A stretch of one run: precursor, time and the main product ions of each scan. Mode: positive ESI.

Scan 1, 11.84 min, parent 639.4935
m_z: [119.0911, 123.0424, 125.0126, 129.0384, 135.0850, 209.0736, 233.1183, 237.0808, 237.1083, 239.0874, 253.1084, 263.2358, 283.2597, 303.2282, 311.2818, 325.1650, 337.2732, 338.2746, 353.2056, 359.2517, 369.1841, 379.2035, 421.2590, 583.4307, 639.4941]
y: [62, 24, 22, 33, 22, 21, 23, 24, 29, 35, 23, 24, 74, 36, 23, 29, 253, 48, 37, 87, 26, 23, 25, 21, 999]

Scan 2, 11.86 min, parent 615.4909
m_z: [77.0465, 85.1107, 107.0681, 107.0945, 119.0921, 197.0778, 208.1078, 221.1213, 237.1122, 240.1375, 249.1407, 255.1552, 263.1626, 287.1202, 297.2483, 347.3016, 481.3096, 503.3558, 612.2951, 613.3586, 613.4344, 613.4973, 615.4990]
y: [45, 83, 62, 49, 46, 49, 51, 73, 52, 54, 44, 82, 97, 51, 54, 50, 45, 44, 47, 67, 47, 257, 999]

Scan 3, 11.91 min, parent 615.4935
m_z: [81.0797, 95.0921, 118.0707, 123.0467, 183.0620, 195.0955, 286.2592, 301.2055, 311.1571, 321.1638, 327.1737, 337.2712, 389.2795, 555.4739, 613.4424, 613.4850, 615.4970]
y: [26, 22, 22, 31, 20, 27, 20, 37, 42, 20, 23, 20, 22, 20, 24, 36, 999]

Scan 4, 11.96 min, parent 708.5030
m_z: [359.2610, 495.2578, 496.2649, 551.3237, 552.3308, 607.3943, 608.3968, 609.4051, 639.4951, 640.5010, 641.5001, 663.4521, 664.4559, 665.4653]
y: [41, 201, 123, 516, 177, 428, 215, 71, 999, 268, 127, 311, 192, 47]

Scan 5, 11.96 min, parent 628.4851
m_z: [123.0270, 137.0539, 181.0775, 215.1503, 223.1272, 253.1014, 285.1311, 293.1696, 298.9730, 323.1427, 325.1563, 371.2344, 383.1762, 386.1066, 389.2549, 397.1545, 424.9534, 560.5008, 561.5021, 562.5012, 625.6327]
y: [68, 47, 47, 46, 56, 52, 44, 83, 48, 85, 50, 43, 47, 49, 49, 56, 50, 999, 521, 155, 47]

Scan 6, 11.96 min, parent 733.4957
m_z: [113.1044, 122.0382, 152.0021, 175.0348, 181.0529, 251.1240, 281.1015, 291.1291, 359.2509, 385.2771, 389.3582, 451.1989, 595.4658, 665.5128, 666.5151, 667.5182, 688.4516]
y: [42, 45, 45, 66, 52, 47, 50, 44, 48, 46, 45, 42, 44, 999, 558, 180, 44]

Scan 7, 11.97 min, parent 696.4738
m_z: [123.0450, 127.0774, 165.0492, 235.1261, 283.1074, 315.6762, 361.2306, 397.1198, 425.2209, 475.2352, 560.4977, 561.5000, 562.5007]
y: [57, 65, 66, 102, 59, 67, 66, 63, 87, 55, 999, 318, 141]

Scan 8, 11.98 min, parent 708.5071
m_z: [175.0326, 184.0827, 197.0822, 439.1991, 440.2026, 495.2664, 496.2614, 497.2730, 551.3253, 552.3279, 553.3389, 607.3923, 608.3949, 609.3974, 639.4951, 640.5003, 641.5004, 663.4517, 664.4538, 665.4646]
y: [44, 51, 41, 64, 45, 856, 260, 52, 999, 458, 56, 921, 411, 74, 567, 331, 70, 513, 270, 82]

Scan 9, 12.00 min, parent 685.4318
m_z: [685.4337]
y: [999]

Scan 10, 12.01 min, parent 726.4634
m_z: [685.4340, 686.4386, 687.4391]
y: [999, 452, 112]

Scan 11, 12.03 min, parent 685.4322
m_z: [685.4345]
y: [999]

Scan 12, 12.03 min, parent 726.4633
m_z: [685.4336, 686.4379, 687.4398]
y: [999, 417, 105]

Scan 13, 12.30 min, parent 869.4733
m_z: [123.0471, 137.0593, 146.9885, 156.9943, 158.9641, 226.9536, 227.9676, 228.9514, 239.1184, 268.9533, 291.1244, 297.1337, 321.1423, 325.1516, 351.1774, 409.2244, 411.1893, 449.2860, 466.3615, 475.2344, 495.2124, 622.4890, 804.5580, 805.5595]
y: [125, 57, 58, 73, 276, 999, 63, 66, 71, 66, 74, 81, 62, 56, 79, 65, 106, 57, 60, 59, 58, 63, 198, 71]

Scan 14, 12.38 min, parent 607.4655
m_z: [117.0544, 155.0711, 179.1027, 189.1662, 191.0359, 221.1142, 230.1997, 237.1072, 238.1081, 249.1803, 251.1174, 263.1523, 283.2691, 322.1387, 327.2298, 346.2310, 351.1350, 351.1823, 354.1927, 365.1399, 385.1594, 417.2454, 497.2749, 547.3783, 607.4650]
y: [56, 55, 90, 54, 70, 126, 56, 185, 53, 64, 58, 77, 98, 52, 90, 57, 83, 60, 52, 55, 74, 57, 54, 69, 999]

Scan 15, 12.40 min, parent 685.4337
m_z: [90.9819, 123.0447, 123.0796, 135.0039, 164.9278, 197.0775, 238.1113, 239.1251, 267.1239, 277.1408, 279.1188, 385.2142, 481.2699, 555.3265, 615.4891, 616.4941, 617.4971, 618.4734, 625.5289, 683.6141, 685.4313]
y: [28, 55, 45, 29, 31, 50, 35, 40, 41, 34, 31, 28, 53, 34, 683, 244, 115, 28, 28, 36, 999]

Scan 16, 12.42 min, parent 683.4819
m_z: [90.9799, 237.1087, 307.1497, 341.1614, 495.2660, 551.3237, 607.4019, 615.4951, 616.5042, 617.5010]
y: [43, 94, 50, 42, 77, 55, 44, 999, 358, 155]

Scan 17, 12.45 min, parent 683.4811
m_z: [90.9796, 235.1337, 237.1092, 329.1597, 495.2696, 551.3286, 615.4923, 616.5038, 617.5017]
y: [47, 43, 46, 47, 43, 92, 999, 389, 96]

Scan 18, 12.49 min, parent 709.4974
m_z: [551.3338, 607.3930, 641.5062, 642.5149, 643.5084, 644.5129]
y: [57, 49, 999, 579, 114, 49]

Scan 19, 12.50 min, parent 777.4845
m_z: [103.0794, 146.9837, 155.1124, 158.9647, 162.0150, 182.1617, 184.0783, 193.0741, 204.0874, 295.1489, 329.1582, 351.2263, 406.2646, 414.1647, 424.1911, 575.5083, 641.5099, 642.5082, 643.5088, 775.6276]
y: [45, 130, 47, 115, 54, 45, 55, 52, 44, 53, 48, 52, 48, 52, 48, 56, 999, 296, 65, 55]

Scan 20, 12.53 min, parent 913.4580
m_z: [89.0671, 156.9949, 158.9695, 206.1293, 209.0821, 226.9508, 227.9499, 228.9517, 293.0984, 294.9378]
y: [52, 43, 156, 47, 51, 999, 53, 44, 52, 192]

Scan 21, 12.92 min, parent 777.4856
m_z: [90.9778, 132.9849, 135.0064, 146.9887, 161.0239, 179.0691, 181.0875, 184.0745, 191.1360, 337.2520, 391.2482, 423.8347, 459.0493, 505.3286, 563.3597, 575.4948, 621.4898, 641.4599, 641.5124, 642.5137, 643.4607, 643.5104, 707.5547, 709.5589, 721.4822, 775.6964]
y: [52, 43, 51, 95, 43, 47, 53, 70, 124, 41, 71, 59, 50, 43, 43, 46, 41, 102, 999, 303, 48, 82, 41, 51, 61, 42]

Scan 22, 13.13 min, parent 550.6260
m_z: [109.1042, 123.0425, 139.0756, 179.1027, 183.1376, 193.0824, 196.0951, 216.9205, 219.0237, 239.1606, 253.1191, 266.8790, 277.1104, 281.1297, 296.3284, 298.3397, 305.2411, 307.1133, 308.2327, 332.1857, 365.2040, 389.2615, 449.2307, 449.2774, 463.3382, 481.2584, 482.2752, 550.6240]
y: [65, 71, 50, 75, 72, 74, 59, 55, 59, 54, 58, 58, 63, 61, 62, 69, 51, 65, 50, 62, 65, 52, 54, 78, 51, 108, 50, 999]

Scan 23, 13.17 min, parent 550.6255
m_z: [106.9639, 137.0662, 156.9611, 170.9818, 179.0701, 200.9545, 209.0815, 237.1086, 277.1032, 307.1109, 345.0979, 351.2930, 378.2162, 481.2573, 550.6218]
y: [58, 53, 62, 49, 45, 56, 49, 48, 48, 49, 48, 47, 49, 119, 999]

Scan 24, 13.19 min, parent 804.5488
m_z: [86.1040, 146.9834, 164.9894, 184.0727, 185.0755, 207.9971, 313.2792, 441.2315, 599.5002, 600.5094, 601.5151, 619.4681, 621.4800, 622.4842, 623.4983, 624.4945, 745.4719, 746.4778, 747.4902, 748.4884, 802.5207, 804.5455]
y: [72, 721, 45, 999, 47, 45, 47, 44, 134, 46, 78, 76, 678, 245, 250, 95, 482, 195, 226, 86, 51, 672]

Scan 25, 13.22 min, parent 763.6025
m_z: [184.0744, 185.0778, 186.0746, 760.5685, 763.6030]
y: [999, 121, 45, 52, 178]

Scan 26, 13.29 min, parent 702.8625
m_z: [158.9672, 184.0752, 226.9175, 226.9506, 294.9344, 362.9250, 430.9152]
y: [201, 200, 40, 999, 41, 191, 81]

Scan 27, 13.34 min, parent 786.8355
m_z: [90.9821, 146.9841, 158.9652, 164.0185, 174.9550, 184.0754, 185.0774, 200.9519, 226.9228, 226.9524, 310.9218, 314.2590, 362.9364, 378.9124, 446.9048, 666.8441, 784.5903]
y: [93, 307, 72, 49, 52, 999, 127, 106, 42, 55, 52, 42, 49, 111, 43, 54, 88]

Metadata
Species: Mus musculus
Acquired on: maXis 4G
Study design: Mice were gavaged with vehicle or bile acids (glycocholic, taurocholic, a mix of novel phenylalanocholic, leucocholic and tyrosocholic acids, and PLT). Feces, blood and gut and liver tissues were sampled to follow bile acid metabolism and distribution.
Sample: treatment: taurocholic acid gavage; material: colon; extract: methanol-water (7:3)
Title: Bile acids gavage experiment
Tags: bile acids, mice
